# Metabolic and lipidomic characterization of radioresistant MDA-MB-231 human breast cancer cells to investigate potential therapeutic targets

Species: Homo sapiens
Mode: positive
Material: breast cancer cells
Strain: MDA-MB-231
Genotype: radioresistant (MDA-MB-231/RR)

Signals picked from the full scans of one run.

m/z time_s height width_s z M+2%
1043.8 96 2.8e4 1 1 -
784.5 96 2.8e4 1 - -
595.1 96 2.7e4 1 - -
1041.1 96 2.7e4 1 - -
594.0 96 2.6e4 1 - -
896.4 96 2.6e4 1 1 -
835.2 96 2.5e4 1 1 -
775.3 96 2.4e4 1 - -
628.9 96 2.3e4 1 - -
586.9 96 2.3e4 2 - -
1039.5 96 2.3e4 1 1 -
749.5 96 2.2e4 1 - -
797.8 96 2.2e4 1 - -
1070.9 96 2.2e4 2 1 -
776.1 96 2.2e4 1 - -
773.4 96 2.2e4 1 1 -
792.5 96 2.0e4 1 - -
613.7 96 2.0e4 2 - -
841.2 96 2.0e4 1 1 -
808.9 96 2.0e4 4 - -
597.7 96 1.9e4 2 - -
799.3 96 1.9e4 1 - -
647.5 96 1.9e4 2 - -
632.3 96 1.9e4 2 - -
798.2 96 1.9e4 5 - -
633.4 96 1.8e4 1 - -
778.2 96 1.8e4 1 - -
645.5 96 1.8e4 2 - -
777.8 96 1.8e4 1 1 -
1056.3 96 1.8e4 1 1 -
794.2 96 1.7e4 5 - -
830.6 96 1.7e4 5 - -
795.4 96 1.7e4 4 - -
598.0 96 1.7e4 1 - -
795.7 96 1.6e4 1 - -
783.3 96 2.7e4 1 - -
763.9 96 2.6e4 2 - -
763.4 96 2.5e4 2 - -
784.0 96 2.5e4 5 - -
618.0 96 2.4e4 2 - -
508.4 96 2.3e4 2 - -
596.9 96 2.0e4 1 - -
794.5 101 3.2e4 1 - -
832.2 101 3.2e4 2 - -
629.0 101 3.2e4 2 - -
610.0 101 3.0e4 2 - -
834.0 101 2.9e4 10 - -
598.6 101 2.9e4 2 - -
626.6 101 2.8e4 1 - -
642.8 101 2.8e4 1 1 -
821.3 101 2.7e4 4 - -
614.1 101 2.6e4 1 - -
578.3 101 2.6e4 2 - -
576.8 101 2.6e4 3 - -
578.8 101 2.5e4 2 - -
1042.0 101 2.5e4 1 - -
617.5 101 2.4e4 1 - -
831.9 101 2.3e4 4 - -
812.1 101 2.3e4 1 1 -
797.8 101 2.3e4 9 - -
601.0 101 2.3e4 5 - -
688.0 101 2.1e4 2 - -
783.5 101 2.1e4 1 - -
703.4 101 2.1e4 4 - -
1072.6 101 2.0e4 2 - -
590.9 101 2.0e4 2 - -
1076.3 101 2.0e4 4 - -
606.9 101 1.9e4 3 - -
644.5 101 1.9e4 2 - -
605.6 101 1.9e4 1 - -
730.5 101 1.9e4 4 - -
1089.5 101 1.8e4 1 - -
757.8 101 1.8e4 1 - -
687.1 101 1.8e4 2 - -
840.9 101 1.7e4 0 - -
710.2 101 1.7e4 0 - -
823.9 101 3.4e4 1 - -
598.8 101 3.1e4 2 - -
631.0 101 3.0e4 1 1 -
734.3 101 2.9e4 1 - -
832.5 101 2.8e4 1 - -
840.4 101 2.8e4 6 - -
593.6 101 2.8e4 2 - -
822.0 101 2.7e4 1 - -
685.1 101 2.6e4 4 - -
1057.4 101 2.6e4 2 - -
797.5 101 2.6e4 2 - -
608.1 101 2.5e4 2 - -
707.7 101 2.5e4 2 - -
1008.6 101 2.4e4 1 - -
614.3 101 2.4e4 3 - -
684.1 101 2.3e4 4 - -
592.2 101 2.3e4 1 - -
784.2 101 2.3e4 1 - -
597.9 101 2.2e4 1 - -
664.5 101 2.2e4 1 - -
630.6 101 2.1e4 1 - -
607.3 101 2.1e4 4 - -
592.3 101 2.1e4 3 - -
838.9 101 2.1e4 2 1 -
625.9 101 2.1e4 1 - -
598.2 101 2.1e4 3 - -
583.0 101 2.1e4 2 - -
796.8 101 2.0e4 2 - -
1086.8 101 2.0e4 0 1 -
596.8 101 2.0e4 4 - -
728.6 101 2.0e4 1 - -
576.1 101 2.0e4 1 - -
813.4 101 2.0e4 1 - -
1094.5 101 1.9e4 1 - -
687.4 101 1.9e4 1 - -
796.4 101 1.9e4 1 - -
919.0 101 1.9e4 7 - -
828.8 101 1.9e4 1 - -
842.7 101 1.9e4 1 - -
640.8 101 1.9e4 3 - -
649.1 101 1.9e4 2 - -
828.3 101 1.8e4 2 - -
766.6 101 1.8e4 1 - -
839.5 101 1.8e4 4 - -
811.6 101 1.8e4 1 - -
854.3 101 1.8e4 1 - -
742.2 101 1.8e4 1 - -
685.4 101 1.7e4 1 - -
639.2 101 1.7e4 2 - -
642.4 101 1.7e4 1 - -
1088.8 101 1.7e4 2 - -
647.9 101 1.7e4 10 - -
709.9 101 1.7e4 1 - -
1057.9 101 1.6e4 1 1 -
1055.5 101 1.6e4 1 - -
806.8 101 3.2e4 1 - -
789.7 101 2.8e4 9 - -
808.5 101 2.8e4 1 - -
790.6 101 2.7e4 9 - -
791.2 101 2.6e4 1 - -
791.7 101 2.5e4 7 - -
809.7 101 2.4e4 5 - -
792.5 101 2.3e4 4 1 -
837.0 101 2.2e4 3 - -
793.8 101 2.0e4 1 - -
828.5 101 2.0e4 5 - -
1044.8 101 1.9e4 9 - -
827.6 101 1.9e4 4 - -
1044.3 101 1.9e4 1 - -
827.9 101 1.8e4 9 - -
812.2 101 1.8e4 10 - -
835.9 101 1.6e4 1 - -
822.3 101 3.4e4 1 - -
798.7 101 3.4e4 1 - -
895.4 101 2.7e4 1 1 -
1034.3 101 2.7e4 1 - -
834.3 101 2.7e4 9 - -
616.6 101 2.6e4 3 - -
648.7 101 2.6e4 4 - -
626.8 101 2.6e4 2 - -
796.5 101 2.5e4 1 - -
632.5 101 2.5e4 1 - -
627.3 101 2.4e4 1 - -
772.5 101 2.3e4 1 1 -
624.4 101 2.2e4 1 - -
564.3 101 2.1e4 3 - -
704.8 101 2.1e4 3 1 -
796.2 101 2.1e4 4 - -
795.2 101 2.1e4 7 - -
686.0 101 2.1e4 4 - -
795.6 101 2.0e4 2 - -
1102.7 101 2.0e4 1 - -
831.2 101 2.0e4 9 - -
836.7 101 2.0e4 1 1 -
657.9 101 2.0e4 1 - -
707.2 101 2.0e4 2 - -
678.9 101 1.9e4 1 - -
662.9 101 1.9e4 3 - -
582.6 101 1.9e4 3 - -
1046.2 101 1.9e4 6 - -
623.5 101 1.9e4 2 - -
842.3 101 1.8e4 1 1 -
1029.6 101 1.8e4 1 - -
622.7 101 1.8e4 2 - -
606.5 101 1.8e4 4 - -
640.4 101 1.7e4 2 - -
485.1 101 1.7e4 2 - -
1027.6 101 1.7e4 1 - -
646.0 101 1.6e4 2 - -
720.7 101 3.4e4 4 - -
816.7 101 3.3e4 2 - -
833.6 101 2.7e4 8 - -
1054.5 101 2.6e4 2 - -
814.5 101 2.5e4 4 - -
895.0 101 2.4e4 1 - -
780.7 101 2.1e4 1 - -
607.8 101 2.1e4 2 - -
781.2 101 2.0e4 4 - -
1032.9 101 1.9e4 4 1 -
607.6 101 1.9e4 1 - -
630.2 101 1.9e4 4 - -
780.4 101 1.8e4 1 - -
640.0 101 1.7e4 4 - -
1069.6 101 1.7e4 4 - -
